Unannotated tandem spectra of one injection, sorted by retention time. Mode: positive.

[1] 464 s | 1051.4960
Tall [>50%] at m/z 195.0352, 371.0540, 389.0641, 857.4732.
Medium [15-50%] at m/z 612.6133.
Short [<15%] at m/z 630.6292, 814.6574, 857.5315, 978.5621, 1051.5062.

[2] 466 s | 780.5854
Tall [>50%] at m/z 780.5799.
Medium [15-50%] at m/z 389.3031.
Short [<15%] at m/z 184.0743, 294.3127, 307.2949, 392.2900, 512.3135, 597.4907, 639.5616, 721.4656.

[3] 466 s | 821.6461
Tall [>50%] at m/z 821.6432.
Medium [15-50%] at m/z 762.5694, 763.5992.
Short [<15%] at m/z 184.0730, 638.5802.

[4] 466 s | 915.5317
Tall [>50%] at m/z 721.5026.
Medium [15-50%] at m/z 253.0889.
Short [<15%] at m/z 59.0622, 195.0370, 857.4664, 915.5203.

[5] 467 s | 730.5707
Tall [>50%] at m/z 730.5673.
Medium [15-50%] at m/z 339.2888, 392.2897.
Short [<15%] at m/z 294.3136, 462.2957, 589.5503, 712.5684.

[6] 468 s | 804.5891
Tall [>50%] at m/z 804.5856.
Medium [15-50%] at m/z 385.2716, 746.5969.
Short [<15%] at m/z 184.0731, 420.3215, 663.5641, 787.6613, 788.6765, 799.6489, 799.6786.

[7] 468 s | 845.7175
Tall [>50%] at m/z 787.6605.
Medium [15-50%] at m/z 184.0737.
Short [<15%] at m/z 845.7128.

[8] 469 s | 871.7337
Tall [>50%] at m/z 813.6763.
Medium [15-50%] at m/z 184.0737.
Short [<15%] at m/z 871.7300.

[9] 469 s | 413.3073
Tall [>50%] at m/z 413.3102.
Medium [15-50%] at m/z 162.9463, 232.9818, 293.0071, 404.3076.
Short [<15%] at m/z 222.0240, 240.0242, 251.0001, 264.2663, 378.3012.

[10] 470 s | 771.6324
Tall [>50%] at m/z 630.6129, 771.6237.
Medium [15-50%] at m/z 612.6007.
Short [<15%] at m/z 184.0744, 264.2672, 710.5795, 712.5333, 753.6238.

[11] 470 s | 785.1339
Tall [>50%] at m/z 184.0736.
Short [<15%] at m/z 185.0746, 579.5267, 760.5693.

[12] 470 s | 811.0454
Tall [>50%] at m/z 627.5806, 751.5734.
Medium [15-50%] at m/z 184.0729.
Short [<15%] at m/z 626.5769, 750.5696, 787.6531, 808.0428.

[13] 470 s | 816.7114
Tall [>50%] at m/z 184.0731, 758.5612.
Medium [15-50%] at m/z 185.0765, 186.0778.
Short [<15%] at m/z 798.6713.

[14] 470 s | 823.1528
Tall [>50%] at m/z 184.0723, 809.6454, 810.6428.
Medium [15-50%] at m/z 626.5780, 652.5948, 653.5914, 750.5754, 776.5873, 813.6865, 823.1439.

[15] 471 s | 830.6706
Tall [>50%] at m/z 772.6136.
Medium [15-50%] at m/z 830.6663.
Short [<15%] at m/z 184.0736, 385.2728.

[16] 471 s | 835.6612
Tall [>50%] at m/z 835.6589.
Medium [15-50%] at m/z 776.5851.
Short [<15%] at m/z 652.5947.

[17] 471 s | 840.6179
Tall [>50%] at m/z 782.5592.
Medium [15-50%] at m/z 184.0730.
Short [<15%] at m/z 652.5935, 776.5794, 809.6533, 835.6633.

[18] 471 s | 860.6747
Tall [>50%] at m/z 802.6284.
Medium [15-50%] at m/z 860.6733.
Short [<15%] at m/z 184.0746, 626.5712, 750.5737, 776.5934, 801.6731, 809.6384, 830.6398, 835.6343.

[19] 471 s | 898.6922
Tall [>50%] at m/z 840.6374.
Medium [15-50%] at m/z 184.0727.
Short [<15%] at m/z 838.6313, 840.7139.

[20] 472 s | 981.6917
Tall [>50%] at m/z 787.6622.
Medium [15-50%] at m/z 981.6888.
Short [<15%] at m/z 184.0732.

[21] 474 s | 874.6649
Tall [>50%] at m/z 874.6621.
Medium [15-50%] at m/z 184.0735, 816.6694.
Short [<15%] at m/z 815.6865.

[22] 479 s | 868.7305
Tall [>50%] at m/z 810.5917.
Short [<15%] at m/z 184.0728, 630.6100, 792.6648.

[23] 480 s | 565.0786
Tall [>50%] at m/z 371.0524.
Medium [15-50%] at m/z 195.0348, 329.0046.
Short [<15%] at m/z 116.9671, 268.9468, 294.9976, 311.0015, 565.0825.

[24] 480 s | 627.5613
Tall [>50%] at m/z 59.0634, 313.2722, 339.2898, 577.5159, 627.5547.
Short [<15%] at m/z 195.0465, 247.2391, 257.2466, 265.2563, 328.2458.

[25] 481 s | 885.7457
Tall [>50%] at m/z 827.6868.
Short [<15%] at m/z 184.0730, 885.7329.

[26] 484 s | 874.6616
Tall [>50%] at m/z 874.6604.
Medium [15-50%] at m/z 816.6396.
Short [<15%] at m/z 184.0733, 815.5795, 815.6945.

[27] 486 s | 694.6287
Tall [>50%] at m/z 579.5316.
Medium [15-50%] at m/z 694.6268.
Short [<15%] at m/z 100.1135, 407.2556, 634.4755.

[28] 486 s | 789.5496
Tall [>50%] at m/z 184.0736, 195.0363.
Short [<15%] at m/z 185.0754, 186.0774, 789.5580.

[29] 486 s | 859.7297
Tall [>50%] at m/z 801.6769.
Medium [15-50%] at m/z 184.0734.
Short [<15%] at m/z 859.7253.

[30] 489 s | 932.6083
Tall [>50%] at m/z 219.1747, 874.6605, 932.6115.
Medium [15-50%] at m/z 255.1382, 311.2009, 820.4839, 876.5427.
Short [<15%] at m/z 184.0743, 199.0761, 764.4214.

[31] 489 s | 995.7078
Tall [>50%] at m/z 801.6769.
Medium [15-50%] at m/z 995.7031.
Short [<15%] at m/z 184.0736.

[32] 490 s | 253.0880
Tall [>50%] at m/z 116.9690, 195.0373.
Medium [15-50%] at m/z 59.0638.
Short [<15%] at m/z 134.9792.

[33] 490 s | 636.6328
Tall [>50%] at m/z 601.5129, 636.6270.
Medium [15-50%] at m/z 59.0628, 337.2671, 339.2928, 601.5374, 618.6207, 619.5187.
Short [<15%] at m/z 264.2702, 618.5887.

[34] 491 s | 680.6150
Tall [>50%] at m/z 663.4559.
Medium [15-50%] at m/z 59.0637, 495.2633, 607.3920.
Short [<15%] at m/z 60.0678, 439.1989, 551.3068, 551.3315, 603.0366, 621.0452.

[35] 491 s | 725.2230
Tall [>50%] at m/z 725.2252.
Medium [15-50%] at m/z 427.0114, 621.0402.
Short [<15%] at m/z 59.0636, 445.0139, 448.9897, 603.0233, 643.5232, 665.0149, 666.4870.

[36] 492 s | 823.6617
Tall [>50%] at m/z 823.6611.
Medium [15-50%] at m/z 764.5900.
Short [<15%] at m/z 640.5968.

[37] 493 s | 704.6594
Tall [>50%] at m/z 704.6600.
Short [<15%] at m/z 59.0636, 184.0751, 185.0771, 262.2527, 264.2657, 369.3478, 628.5918.

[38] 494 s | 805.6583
Tall [>50%] at m/z 184.0733.
Medium [15-50%] at m/z 59.0630, 185.0774, 186.0790, 787.6709, 801.6824.
Short [<15%] at m/z 622.4839, 643.5281, 747.6158, 764.5905.

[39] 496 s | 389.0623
Tall [>50%] at m/z 195.0366.
Medium [15-50%] at m/z 116.9686, 371.0539.
Short [<15%] at m/z 134.9784, 389.0638.

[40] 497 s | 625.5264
Tall [>50%] at m/z 625.5262.
Medium [15-50%] at m/z 59.0632, 237.0834.
Short [<15%] at m/z 195.0352, 225.0363, 295.1039, 371.0544, 431.1118, 590.5271, 623.5308.

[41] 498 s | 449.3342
Tall [>50%] at m/z 59.0646, 449.3340.
Medium [15-50%] at m/z 195.0353, 197.0393, 419.3192, 420.3001.
Short [<15%] at m/z 206.0440, 410.3343, 419.3366, 428.3559.

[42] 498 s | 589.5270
Tall [>50%] at m/z 589.5231.
Medium [15-50%] at m/z 59.0637, 369.3460, 370.3543.
Short [<15%] at m/z 147.1160, 195.0328, 370.3791, 395.0642, 427.0137.

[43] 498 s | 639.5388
Tall [>50%] at m/z 604.5313.
Medium [15-50%] at m/z 340.2933, 639.5392.
Short [<15%] at m/z 59.0630, 339.2919, 341.3043, 604.5954, 621.5725, 621.5884, 622.3057.

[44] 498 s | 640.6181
Tall [>50%] at m/z 622.6078, 640.6140.
Medium [15-50%] at m/z 605.5414.
Short [<15%] at m/z 195.0371, 253.0859, 300.2919, 371.0562, 389.0647, 565.0835, 604.5966.

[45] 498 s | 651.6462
Tall [>50%] at m/z 651.6431.
Short [<15%] at m/z 59.0637, 253.0879, 593.5927.

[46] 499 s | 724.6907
Tall [>50%] at m/z 724.6827.
Short [<15%] at m/z 59.0633, 500.3660, 603.0279, 621.0284, 621.0502, 664.9941, 666.6424, 707.4912, 707.5419.

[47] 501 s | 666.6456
Tall [>50%] at m/z 666.6395.
Medium [15-50%] at m/z 648.6235.
Short [<15%] at m/z 59.0631, 264.2695, 311.2931, 337.2734, 369.3482, 590.5751, 630.6239, 631.5589.

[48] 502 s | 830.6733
Tall [>50%] at m/z 184.0742, 772.6108, 823.6577.
Medium [15-50%] at m/z 650.6344, 668.6511, 772.5627, 778.5925, 787.5555, 812.6937, 822.7106.

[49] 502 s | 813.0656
Tall [>50%] at m/z 794.6812.
Medium [15-50%] at m/z 264.2683, 614.6178, 632.6299.
Short [<15%] at m/z 184.0742, 282.2795, 650.6409, 795.6848.

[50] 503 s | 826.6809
Tall [>50%] at m/z 815.6934.
Medium [15-50%] at m/z 184.0736, 778.5989.
Short [<15%] at m/z 654.6103, 816.6902.

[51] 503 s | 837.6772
Tall [>50%] at m/z 837.6740.
Medium [15-50%] at m/z 778.6013.
Short [<15%] at m/z 654.6115.

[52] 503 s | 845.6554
Tall [>50%] at m/z 787.5939, 787.6591.
Medium [15-50%] at m/z 184.0733.
Short [<15%] at m/z 185.0775, 221.1518, 683.6741, 786.5970, 794.5687, 827.6862, 837.6750.

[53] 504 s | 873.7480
Tall [>50%] at m/z 815.6909.
Medium [15-50%] at m/z 184.0735.
Short [<15%] at m/z 873.7461.

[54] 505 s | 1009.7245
Tall [>50%] at m/z 815.6927.
Medium [15-50%] at m/z 1009.7189.
Short [<15%] at m/z 184.0734.

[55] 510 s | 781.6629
Tall [>50%] at m/z 781.6570.
Short [<15%] at m/z 59.0633, 184.0732, 282.2805, 598.4789, 630.6152, 721.5779, 722.4687, 722.5436, 764.5178.

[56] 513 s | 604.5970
Tall [>50%] at m/z 604.5982.
Medium [15-50%] at m/z 264.2683.
Short [<15%] at m/z 217.0169, 236.2370, 252.2685, 254.2482, 282.2796, 411.0443, 574.5928, 586.5856.

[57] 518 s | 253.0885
Tall [>50%] at m/z 116.9691, 195.0365.
Medium [15-50%] at m/z 59.0638.
Short [<15%] at m/z 134.9793, 253.0894.

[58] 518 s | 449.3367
Tall [>50%] at m/z 59.0640, 449.3371.
Medium [15-50%] at m/z 116.9684, 195.0342.
Short [<15%] at m/z 196.0417, 197.0405, 253.0986, 254.0897, 255.0095, 391.0706.

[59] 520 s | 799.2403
Tall [>50%] at m/z 799.2380.
Medium [15-50%] at m/z 217.0178, 411.0450, 605.0659.
Short [<15%] at m/z 59.0634, 184.0730, 587.0491, 781.0716.

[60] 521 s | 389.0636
Tall [>50%] at m/z 195.0365.
Medium [15-50%] at m/z 116.9686, 371.0531.
Short [<15%] at m/z 134.9793, 389.0632.

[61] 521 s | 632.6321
Tall [>50%] at m/z 632.6273.
Medium [15-50%] at m/z 614.6179.
Short [<15%] at m/z 263.2546, 264.2664, 266.2865, 268.2973, 282.2734, 284.2934, 429.3799, 430.3718.

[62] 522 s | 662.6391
Tall [>50%] at m/z 644.6283.
Medium [15-50%] at m/z 278.2853, 662.6371.
Short [<15%] at m/z 264.2685, 266.2839, 296.2965, 614.6126, 626.6120, 626.6387.

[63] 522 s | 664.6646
Tall [>50%] at m/z 646.6400, 664.6658.
Medium [15-50%] at m/z 629.5258.
Short [<15%] at m/z 59.0634, 278.2808, 279.2859, 280.2910, 606.6131, 628.6325, 647.5472.

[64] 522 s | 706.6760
Tall [>50%] at m/z 706.6738.
Short [<15%] at m/z 59.0631, 184.0725, 385.3429, 409.3295, 630.6080, 630.6357, 648.6185, 648.6417, 671.5569.

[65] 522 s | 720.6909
Tall [>50%] at m/z 720.6908.
Short [<15%] at m/z 59.0628, 184.0737, 369.3507, 579.5255, 605.5406, 644.6204, 644.6437, 662.6376, 718.3589.

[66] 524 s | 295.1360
Tall [>50%] at m/z 116.9685, 195.0362, 237.0830.
Short [<15%] at m/z 134.9789.

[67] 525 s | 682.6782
Tall [>50%] at m/z 682.6757.
Short [<15%] at m/z 59.0632, 369.3492, 497.2680, 609.3649, 609.3980, 619.6190, 624.6259, 646.6545, 665.4547.

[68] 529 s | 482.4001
Tall [>50%] at m/z 465.3675, 482.4021.
Medium [15-50%] at m/z 283.1765, 465.3954.
Short [<15%] at m/z 133.0888, 149.0285, 195.0352, 196.0415, 317.9561, 465.4687.

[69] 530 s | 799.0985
Tall [>50%] at m/z 217.0181, 411.0448.
Medium [15-50%] at m/z 605.0740, 799.1086.
Short [<15%] at m/z 393.0372, 411.0869, 587.0494, 781.0854.

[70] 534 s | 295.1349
Tall [>50%] at m/z 195.0355, 237.0826.
Medium [15-50%] at m/z 116.9683.
Short [<15%] at m/z 134.9801.

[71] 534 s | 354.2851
Tall [>50%] at m/z 354.2836.
Medium [15-50%] at m/z 103.0769, 175.1339.
Short [<15%] at m/z 59.0520, 87.0462, 163.1313, 195.0364, 232.9802, 233.9866, 337.2467.

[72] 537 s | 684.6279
Tall [>50%] at m/z 684.6207.
Medium [15-50%] at m/z 649.5887, 672.6283.
Short [<15%] at m/z 59.0628, 369.3408, 383.3026, 386.3407, 387.3547, 579.5184, 666.6194.

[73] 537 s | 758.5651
Tall [>50%] at m/z 758.5627.
Medium [15-50%] at m/z 184.0733.
Short [<15%] at m/z 673.6194, 696.5970.

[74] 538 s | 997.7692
Tall [>50%] at m/z 429.3708.
Medium [15-50%] at m/z 445.3641.
Short [<15%] at m/z 430.3790, 488.4264, 503.4247.

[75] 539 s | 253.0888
Tall [>50%] at m/z 116.9690, 195.0365.
Medium [15-50%] at m/z 59.0637.
Short [<15%] at m/z 134.9794, 152.9892, 253.0888.

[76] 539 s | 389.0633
Tall [>50%] at m/z 195.0363.
Medium [15-50%] at m/z 116.9686, 371.0533.
Short [<15%] at m/z 134.9791, 389.0627.

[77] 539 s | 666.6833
Tall [>50%] at m/z 666.6764.
Medium [15-50%] at m/z 369.3512.
Short [<15%] at m/z 59.0644, 265.2691, 608.6454, 630.6458, 631.5564, 648.6019, 648.6359, 648.6642.

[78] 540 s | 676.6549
Tall [>50%] at m/z 658.6417, 676.6464.
Medium [15-50%] at m/z 264.2673.
Short [<15%] at m/z 262.2538, 280.3012, 290.2836, 292.3003, 640.6339.

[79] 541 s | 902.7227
Tall [>50%] at m/z 253.0891.
Medium [15-50%] at m/z 195.0355, 708.6877, 843.6067.
Short [<15%] at m/z 59.0643, 184.0732, 603.5267, 629.4643, 719.6263, 843.6310.

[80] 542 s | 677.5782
Tall [>50%] at m/z 659.6495.
Medium [15-50%] at m/z 579.5326, 677.5762.
Short [<15%] at m/z 59.0636, 263.2540, 264.2689, 265.2693, 290.2823, 291.2870, 641.6372.

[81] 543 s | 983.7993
Tall [>50%] at m/z 445.3657, 983.7891.
Medium [15-50%] at m/z 503.4185.
Short [<15%] at m/z 427.3559, 485.4049.

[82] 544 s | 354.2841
Tall [>50%] at m/z 354.2831.
Medium [15-50%] at m/z 103.0769, 175.1322.
Short [<15%] at m/z 59.0510, 87.0454, 101.0942, 119.0691, 232.9763, 233.9899, 337.2222.

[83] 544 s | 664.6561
Tall [>50%] at m/z 646.6456.
Medium [15-50%] at m/z 278.2838, 664.6554.
Short [<15%] at m/z 264.2688, 266.2844, 296.2949, 616.6352, 628.6348.

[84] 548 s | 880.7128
Tall [>50%] at m/z 880.7064.
Short [<15%] at m/z 184.0735, 217.0172, 686.6350, 820.5359.

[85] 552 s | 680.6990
Tall [>50%] at m/z 663.4506, 680.6938.
Medium [15-50%] at m/z 369.3499, 495.2675, 551.3254, 607.3895, 645.5631, 662.6592.
Short [<15%] at m/z 59.0634, 620.5120.

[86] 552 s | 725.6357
Tall [>50%] at m/z 725.6349.
Medium [15-50%] at m/z 59.0628.
Short [<15%] at m/z 195.0350, 369.3581, 542.4832, 649.6746, 652.6569, 666.4781, 667.6863, 723.2994.

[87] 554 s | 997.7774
Tall [>50%] at m/z 429.3726, 997.7754.
Medium [15-50%] at m/z 430.3802, 445.3656.
Short [<15%] at m/z 488.4307, 504.4233.

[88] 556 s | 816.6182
Tall [>50%] at m/z 756.6002.
Medium [15-50%] at m/z 184.0731, 696.5786.
Short [<15%] at m/z 337.2396, 757.6049, 758.5657.

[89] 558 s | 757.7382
Tall [>50%] at m/z 757.7385.
Medium [15-50%] at m/z 100.1137, 697.5856.
Short [<15%] at m/z 83.0864, 337.2403, 338.2437, 355.2550, 356.2556, 397.2896, 696.5778.

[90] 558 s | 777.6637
Tall [>50%] at m/z 777.6607.
Short [<15%] at m/z 59.0638, 111.0908, 184.0714, 298.0716, 338.2323, 640.6232, 641.6042, 641.6328, 660.6738.

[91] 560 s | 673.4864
Tall [>50%] at m/z 638.6107.
Medium [15-50%] at m/z 358.3415.
Short [<15%] at m/z 369.3608, 371.3560, 656.6302, 664.6434.

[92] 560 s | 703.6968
Tall [>50%] at m/z 184.0727, 703.6923.
Short [<15%] at m/z 86.0982, 334.2146, 344.2579, 369.3500, 509.3056, 685.5076.

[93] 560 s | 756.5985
Tall [>50%] at m/z 756.6013.
Medium [15-50%] at m/z 337.2397, 696.5809.
Short [<15%] at m/z 100.1121, 355.2525, 397.2917, 416.3077, 714.5696.

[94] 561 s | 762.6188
Tall [>50%] at m/z 680.6158, 762.6235.
Short [<15%] at m/z 184.0735, 463.3813, 465.3913, 573.4829, 601.5143, 702.5981.

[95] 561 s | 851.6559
Tall [>50%] at m/z 195.0367.
Medium [15-50%] at m/z 681.6172.
Short [<15%] at m/z 116.9703, 184.0749, 681.6464, 791.5724, 792.6135, 816.6528, 834.6567, 834.6873.

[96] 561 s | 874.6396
Tall [>50%] at m/z 680.6171, 874.6435.
Medium [15-50%] at m/z 217.0179.
Short [<15%] at m/z 195.0361.

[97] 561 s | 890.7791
Tall [>50%] at m/z 855.7339, 890.7672.
Medium [15-50%] at m/z 573.4835, 577.5157, 599.4951.
Short [<15%] at m/z 591.4869, 592.4980, 593.4982, 601.5184, 873.7280.

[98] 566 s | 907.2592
Tall [>50%] at m/z 907.2553.
Short [<15%] at m/z 184.0749, 221.0861, 281.0528, 341.0178, 355.0673, 356.0718, 429.0870, 430.0893, 890.2373.

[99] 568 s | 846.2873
Tall [>50%] at m/z 846.2888.
Medium [15-50%] at m/z 221.0838, 295.1029, 369.1221.
Short [<15%] at m/z 147.0625, 207.0322, 281.0526, 299.0612, 443.1284, 829.2541.

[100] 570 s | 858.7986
Tall [>50%] at m/z 547.4695.
Medium [15-50%] at m/z 195.0363, 549.4836, 841.6832.
Short [<15%] at m/z 59.0632, 184.0738, 575.5021, 793.5411.

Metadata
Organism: Homo sapiens
Run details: time: baseline before first ECT; clinical group: treatment-resistant depression; method: QTOF positive mode; material: blood plasma; treatment: electroconvulsive therapy
Dataset: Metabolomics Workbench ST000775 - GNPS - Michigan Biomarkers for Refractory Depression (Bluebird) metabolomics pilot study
